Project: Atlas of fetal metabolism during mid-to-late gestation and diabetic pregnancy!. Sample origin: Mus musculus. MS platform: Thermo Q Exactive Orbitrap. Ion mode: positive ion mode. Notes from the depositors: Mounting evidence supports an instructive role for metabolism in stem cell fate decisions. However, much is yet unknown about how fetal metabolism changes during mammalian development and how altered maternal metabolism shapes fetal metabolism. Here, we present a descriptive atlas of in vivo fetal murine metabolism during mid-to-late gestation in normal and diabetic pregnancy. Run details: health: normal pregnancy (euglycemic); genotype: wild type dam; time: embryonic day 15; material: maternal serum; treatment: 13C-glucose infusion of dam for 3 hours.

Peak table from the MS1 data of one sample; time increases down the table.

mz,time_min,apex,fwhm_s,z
736.4780,9.40,4.1e4,16,-
391.2827,9.40,3.6e4,89,-
570.9857,9.40,3.2e4,19,-
331.1465,9.40,2.8e4,13,-
180.1590,9.40,2.6e4,25,-
228.1223,9.40,2.5e4,25,-
205.1178,9.45,2.7e5,16,-
291.1290,9.45,1.3e5,13,-
435.0245,9.45,1.3e5,22,-
212.1292,9.45,9.8e4,35,-
104.0944,9.45,4.2e4,13,-
297.1741,9.45,3.7e4,13,-
147.1124,9.45,3.4e4,19,-
105.0740,9.45,2.6e4,22,-
337.0479,9.50,1.3e5,19,-
727.1012,9.50,7.6e4,25,1
212.0633,9.50,7.1e4,13,-
533.0020,9.50,4.4e4,19,-
315.0594,9.56,7.8e4,16,-
318.1757,9.56,7.6e4,13,-
629.1247,9.56,7.0e4,19,1
349.0162,9.56,3.5e4,22,-
100.0759,9.56,2.8e4,92,-
166.1433,9.56,2.4e4,22,-
104.0956,9.61,9.8e4,13,-
212.1762,9.61,7.9e4,38,-
191.1021,9.61,4.3e4,83,-
265.1108,9.66,2.9e5,22,-
212.0605,9.66,9.9e4,9,-
451.1651,9.66,8.6e4,16,-
158.1172,9.66,3.1e4,99,-
607.1549,9.71,4.3e5,18,1
372.0696,9.71,2.9e5,22,-
756.3627,9.71,1.1e5,28,-
736.5152,9.71,9.7e4,35,-
132.0611,9.76,3.2e5,9,-
354.0392,9.76,2.9e5,18,-
629.1024,9.76,1.7e5,12,-
102.0510,9.76,1.6e5,15,-
250.0378,9.76,1.3e5,22,-
350.0142,9.76,1.3e5,28,-
86.0590,9.76,7.9e4,18,-
900.2419,9.76,7.4e4,15,-
429.9786,9.81,4.3e5,25,-
88.0388,9.81,3.5e5,12,-
102.0524,9.81,2.6e5,18,-
146.0434,9.81,2.3e5,18,-
915.2219,9.81,1.9e5,22,1
114.0550,9.81,1.9e5,18,-
73.5244,9.81,1.8e5,18,-
346.0088,9.81,1.6e5,22,-
499.0580,9.81,1.4e5,18,-
447.9885,9.81,1.3e5,25,-
88.0370,9.81,8.7e4,28,-
337.1239,9.81,8.4e4,25,-
101.0464,9.81,6.9e4,18,-
304.1603,9.86,3.0e5,13,-
877.2753,9.86,1.7e5,22,-
132.0576,9.86,9.3e4,18,-
276.1554,9.92,3.4e5,13,-
504.1843,9.92,3.1e5,28,1
292.9533,9.92,1.9e5,12,-
147.1124,9.97,2.0e5,20,-
175.0895,10.03,1.4e5,377,-
256.1646,10.03,7.2e4,60,-
333.0496,10.03,5.1e4,10,-
280.2625,10.03,3.9e4,67,-
207.1586,10.03,3.9e4,120,-
234.1328,10.03,3.8e4,70,-
169.1219,10.03,2.8e4,136,-
337.0604,10.08,1.1e5,13,-
314.9321,10.08,8.6e4,17,-
192.0498,10.08,7.6e4,10,-
429.0206,10.08,6.3e4,13,-
204.1471,10.08,6.0e4,17,-
212.0141,10.08,4.9e4,20,-
526.1662,10.08,4.8e4,10,-
217.0813,10.08,4.6e4,60,-
230.1394,10.08,3.4e4,74,-
195.1223,10.08,3.0e4,393,-
192.1590,10.08,2.6e4,106,-
90.0553,10.08,2.4e4,102,-
224.1850,10.08,2.3e4,73,-
309.1647,10.13,1.4e5,24,-
527.9554,10.13,5.7e4,17,-
315.1844,10.13,4.9e4,17,-
100.1008,10.13,2.6e4,10,-
353.0254,10.13,2.6e4,13,-
164.0914,10.13,1.5e4,47,-
156.0764,10.19,1.9e5,27,-
142.9478,10.19,1.4e5,17,-
238.0372,10.19,1.0e5,13,-
134.1173,10.19,3.8e4,20,-
240.9243,10.19,3.7e4,13,-
205.1540,10.19,3.3e4,20,-
162.0757,10.19,1.8e4,116,-
146.0808,10.19,1.6e4,113,-
146.0267,10.19,1.4e4,27,-
248.1692,10.19,1.4e4,50,-
123.0552,10.19,1.2e4,109,-
118.0685,10.19,1.1e4,113,-
325.1423,10.19,1.1e4,106,-
234.0765,10.25,1.9e5,27,-
613.1572,10.25,1.4e5,14,-
194.0656,10.25,1.2e5,20,-
177.0390,10.25,7.9e4,17,-
163.0532,10.25,4.7e4,57,-
83.0860,10.25,4.4e4,27,-
199.0209,10.25,4.3e4,14,-
100.0865,10.25,4.2e4,10,-
100.1389,10.25,3.2e4,24,-
122.0811,10.25,3.2e4,57,-
188.1277,10.25,2.3e4,393,-
100.1156,10.25,1.9e4,24,-
105.0741,10.25,1.8e4,60,-
160.0965,10.25,1.8e4,116,-
74.0969,10.25,1.7e4,380,-
173.0916,10.25,1.4e4,54,-
168.1227,10.25,1.4e4,106,-
186.1064,10.25,1.4e4,47,-
338.2427,10.25,1.3e4,14,-
141.0907,10.25,1.3e4,109,-
101.1093,10.25,1.1e4,24,-
173.1361,10.25,1.1e4,57,-
148.0794,10.25,9.9e3,37,-
367.1335,10.30,3.6e5,14,-
198.9430,10.30,6.5e4,20,-
76.0398,10.30,4.4e4,70,-
311.1986,10.30,4.3e4,27,-
291.0483,10.30,3.0e4,17,-
112.0870,10.30,2.7e4,57,-
394.1442,10.30,2.2e4,14,-
190.0493,10.30,1.3e4,106,-
213.1591,10.30,1.3e4,109,-
228.2316,10.30,1.3e4,109,-
212.0733,10.30,1.1e4,17,-
278.9090,10.30,1.1e4,34,-
167.1063,10.30,7.5e3,103,-
142.9382,10.36,1.6e5,27,-
370.0967,10.36,1.1e5,14,-
262.8871,10.36,5.0e4,20,-
158.9121,10.36,3.7e4,27,-
183.9647,10.36,2.6e4,20,-
256.2626,10.36,1.8e4,386,-
103.0868,10.36,1.6e4,20,-
128.1069,10.36,1.0e4,92,-
176.9611,10.42,9.7e4,34,-
257.9316,10.42,9.6e4,20,-
371.0187,10.42,6.4e4,40,1
193.9876,10.42,4.4e4,37,-
429.0105,10.42,3.7e4,20,-
240.9051,10.42,3.3e4,20,-
372.9250,10.42,3.2e4,17,-
212.1051,10.42,2.7e4,50,-
306.0256,10.42,2.2e4,17,-
179.0092,10.42,2.1e4,17,-
247.0915,10.42,2.0e4,20,-
142.0860,10.42,1.3e4,106,-
580.9410,10.42,1.2e4,14,-
191.0327,10.42,1.2e4,14,-
277.1983,10.42,9.7e3,96,-
111.0554,10.42,9.5e3,103,-
196.0800,10.42,8.0e3,27,-
150.1120,10.42,8.0e3,99,-
284.1961,10.42,7.6e3,13,-
133.0275,10.47,4.7e5,17,-
252.9763,10.47,3.0e5,20,-
137.9829,10.47,2.6e5,20,-
363.0141,10.47,1.5e5,14,-
593.0015,10.47,1.3e5,14,-
230.9945,10.47,1.2e5,14,-
478.0079,10.47,9.8e4,14,-
367.9696,10.47,9.2e4,17,-
250.0167,10.47,6.5e4,17,-
597.9568,10.47,6.1e4,14,-
482.9632,10.47,5.9e4,14,-
235.9498,10.47,5.1e4,20,-
942.9367,10.47,5.0e4,14,-
712.9501,10.47,4.6e4,14,-
153.9567,10.47,3.7e4,17,-
254.9722,10.47,2.7e4,17,-
135.0233,10.47,2.4e4,14,-
268.9499,10.47,2.3e4,17,-
469.0334,10.47,2.1e4,17,-
256.9271,10.47,2.1e4,27,-
947.8908,10.47,2.0e4,14,-
471.2168,10.47,2.0e4,37,-
120.9565,10.47,1.8e4,17,-
158.0808,10.47,1.5e4,102,-
212.0808,10.47,1.3e4,20,-
246.1328,10.47,1.1e4,71,-
217.9875,10.47,8.2e3,17,-
198.1120,10.47,8.0e3,64,-
212.0863,10.53,3.3e4,34,-
139.9786,10.53,1.3e4,17,-
369.0235,10.53,7.1e3,13,-
192.0497,10.59,7.6e4,14,-
388.0451,10.59,2.3e4,34,-
376.1223,10.64,3.9e4,14,-
205.1291,10.64,2.2e4,14,-
